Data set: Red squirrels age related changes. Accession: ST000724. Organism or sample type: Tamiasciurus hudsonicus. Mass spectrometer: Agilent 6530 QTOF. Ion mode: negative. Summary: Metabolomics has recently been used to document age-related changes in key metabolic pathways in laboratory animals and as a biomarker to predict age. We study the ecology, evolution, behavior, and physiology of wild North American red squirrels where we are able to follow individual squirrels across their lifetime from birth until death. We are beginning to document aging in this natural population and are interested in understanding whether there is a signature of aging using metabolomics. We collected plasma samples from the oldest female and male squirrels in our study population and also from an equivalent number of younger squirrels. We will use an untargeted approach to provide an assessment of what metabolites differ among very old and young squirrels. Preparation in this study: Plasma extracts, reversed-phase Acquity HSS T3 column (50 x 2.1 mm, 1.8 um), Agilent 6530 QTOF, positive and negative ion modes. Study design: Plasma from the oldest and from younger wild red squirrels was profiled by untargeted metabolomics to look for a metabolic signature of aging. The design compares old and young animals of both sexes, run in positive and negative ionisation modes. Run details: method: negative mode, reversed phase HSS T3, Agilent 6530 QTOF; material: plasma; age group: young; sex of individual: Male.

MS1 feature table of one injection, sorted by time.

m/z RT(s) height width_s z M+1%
524.687 35 2.3e3 2 - -
480.707 35 2.1e3 2 - -
336.789 36 9.5e3 2 - -
222.049 36 6.9e3 2 - -
334.792 36 6.4e3 2 - -
326.760 36 5.5e3 2 - -
172.023 36 4.9e3 2 - -
454.704 36 4.8e3 2 - -
570.622 36 4.3e3 2 - -
154.880 36 4.3e3 2 - -
512.664 36 3.9e3 2 - -
568.626 36 3.9e3 2 - -
582.646 36 3.8e3 2 - -
294.805 36 3.4e3 2 - -
460.737 36 3.3e3 2 - -
638.609 36 3.3e3 2 - -
510.666 36 3.1e3 2 - -
348.815 36 4.8e3 3 - -
456.700 36 2.4e3 2 - -
327.097 38 3.9e3 3 - -
735.616 38 1.5e3 2 - -
955.972 39 1.1e4 3 1 25
189.085 40 5.3e3 3 - -
88.041 40 4.7e3 2 - -
164.836 40 1.7e3 10 - -
612.080 40 1.7e3 3 - -
274.103 40 6.7e3 4 - -
162.839 40 6.4e3 7 - -
160.841 40 6.0e3 9 - -
132.030 40 4.6e3 4 - -
447.064 40 4.1e3 4 - -
371.117 40 3.8e3 3 - -
401.956 40 3.3e3 3 - -
358.114 40 3.0e3 3 - -
99.009 40 3.0e3 4 - -
117.020 40 2.9e3 3 - -
349.088 40 2.7e3 4 - -
684.024 40 1.9e3 3 - -
508.978 40 1.9e3 3 - -
670.872 40 1.8e3 5 - -
115.003 41 9.2e3 3 - -
533.169 41 9.1e3 3 - -
296.088 41 8.7e3 4 - -
550.961 41 8.3e3 4 1 15
439.040 41 8.0e3 4 - -
207.049 41 7.8e3 3 - -
628.149 41 7.5e3 3 - -
606.169 41 7.2e3 3 - -
162.977 41 7.1e3 5 - -
701.189 41 6.9e3 3 1 28
425.079 41 6.5e3 4 - -
177.040 41 6.5e3 4 - -
137.034 41 6.3e3 4 - -
387.112 41 6.2e3 3 - -
190.972 41 6.0e3 3 - -
343.998 41 5.6e3 4 - -
178.053 41 5.5e3 4 - -
657.050 41 4.1e3 3 - -
655.055 41 3.9e3 4 - -
777.155 41 3.8e3 3 - -
345.994 41 3.8e3 4 - -
447.128 41 3.6e3 3 - -
289.060 41 3.5e3 3 - -
837.109 41 3.5e3 3 - -
445.079 41 3.2e3 3 - -
287.036 41 3.0e3 3 - -
155.009 41 3.0e3 5 - -
403.954 41 2.9e3 4 - -
298.084 41 2.8e3 3 - -
759.145 41 2.5e3 3 - -
608.920 41 2.4e3 4 - -
499.164 41 2.1e3 3 - -
601.090 41 2.1e3 3 - -
746.069 41 2.0e3 3 - -
164.975 41 1.9e3 3 - -
761.143 41 1.8e3 3 - -
510.970 41 1.7e3 4 - -
715.010 41 1.7e3 4 - -
461.911 41 1.5e3 3 - -
71.015 41 1.5e3 4 - -
160.061 42 1.1e4 4 - -
486.144 42 6.4e3 3 - -
126.019 42 6.0e3 5 - -
324.093 42 4.2e3 4 - -
201.988 42 2.6e3 3 - -
612.917 42 2.4e3 4 - -
164.062 42 2.4e3 4 - -
421.035 42 2.1e3 3 - -
453.014 42 2.0e3 4 - -
423.034 42 1.8e3 6 - -
404.105 42 1.8e3 3 - -
713.010 42 1.7e3 4 - -
568.930 42 1.6e3 4 - -
955.973 42 1.0e4 5 - -
509.116 42 5.7e3 3 - -
127.039 42 2.8e3 5 - -
569.068 42 2.2e3 4 - -
418.071 42 2.1e3 4 - -
252.947 42 1.5e3 3 - -
282.914 43 9.7e3 4 - -
188.056 43 8.1e3 4 - -
116.070 43 7.9e3 7 - -
140.996 43 6.3e3 4 - -
567.072 43 5.4e3 4 - -
340.873 43 5.1e3 3 - -
267.071 43 4.8e3 4 - -
72.994 43 3.8e3 4 - -
957.971 43 3.6e3 5 1 31
625.029 43 3.4e3 4 - -
316.088 43 3.2e3 4 - -
57.035 43 3.1e3 3 - -
142.995 43 2.7e3 3 - -
400.829 43 2.6e3 4 - -
103.005 43 2.6e3 6 - -
627.027 43 2.3e3 3 - -
398.833 43 2.1e3 3 - -
458.790 43 1.7e3 3 - -
342.870 43 5.0e3 4 - -
280.041 43 3.5e3 8 - -
62.992 43 3.3e3 3 - -
301.022 43 2.8e3 7 - -
193.815 43 2.7e3 6 - -
982.991 43 2.5e3 12 1 38
193.967 43 1.7e3 4 - -
175.026 45 1.1e4 4 - -
174.040 45 7.0e3 4 - -
381.008 45 5.9e3 4 - -
402.987 45 4.8e3 4 - -
555.115 45 2.6e3 3 - -
388.102 45 2.4e3 9 - -
613.073 45 2.2e3 4 - -
343.995 45 1.5e3 7 - -
281.038 45 8.8e3 9 - -
328.919 45 7.3e3 4 - -
448.992 45 6.6e3 3 - -
272.958 45 5.6e3 4 - -
330.917 45 5.4e3 4 - -
386.877 45 3.6e3 4 - -
308.933 45 3.0e3 4 - -
213.001 45 2.3e3 6 - -
347.028 46 2.6e3 2 - -
303.009 46 2.3e3 3 - -
292.068 46 1.7e3 6 - -
208.964 46 2.7e3 4 - -
177.038 46 2.3e3 6 - -
174.085 46 2.2e3 10 - -
361.038 46 1.9e3 2 - -
344.886 46 1.7e3 4 - -
204.985 47 7.3e3 3 - -
226.967 47 4.3e3 4 - -
284.924 47 2.6e3 4 - -
206.986 47 2.8e3 3 - -
282.033 47 1.7e3 3 - -
205.840 47 1.6e3 3 - -
129.020 48 8.0e3 5 - -
148.040 48 6.8e3 5 - -
212.955 48 2.3e3 5 - -
289.064 48 1.9e3 4 - -
206.004 48 1.8e3 3 - -
102.957 48 1.7e3 3 - -
154.917 48 1.5e3 6 - -
190.973 48 5.1e3 3 - -
267.071 48 2.6e3 8 - -
155.000 48 2.1e3 2 - -
287.022 49 1.9e3 5 - -
133.118 49 1.7e3 9 - -
115.004 49 7.9e3 4 - -
288.923 49 4.6e3 5 - -
213.888 49 4.2e3 3 - -
166.018 49 3.3e3 5 - -
290.922 49 1.7e3 5 - -
71.014 49 1.5e3 5 - -
199.024 50 5.8e3 4 - -
431.139 50 3.1e3 6 - -
201.989 50 2.4e3 7 - -
215.883 50 1.8e3 5 - -
258.997 50 1.1e4 4 - -
371.009 50 4.1e3 4 - -
260.994 50 4.0e3 6 - -
208.973 50 3.8e3 7 - -
254.983 50 3.7e3 9 - -
316.955 50 2.7e3 3 - -
267.003 50 1.7e3 2 - -
159.030 50 1.7e3 9 - -
305.004 51 3.6e3 5 - -
256.043 51 2.4e3 2 - -
326.988 51 2.3e3 3 - -
320.982 51 1.8e3 5 - -
593.196 51 1.6e3 3 - -
193.071 51 7.1e3 11 1 8
269.026 51 6.0e3 4 - -
136.032 51 2.6e3 8 - -
381.039 51 2.5e3 4 - -
425.067 51 2.0e3 6 - -
146.044 52 7.3e3 8 - -
246.025 52 1.9e3 3 - -
134.112 52 1.9e3 6 - -
264.074 53 6.9e3 5 - -
337.019 53 5.7e3 4 - -
352.063 53 5.6e3 5 - -
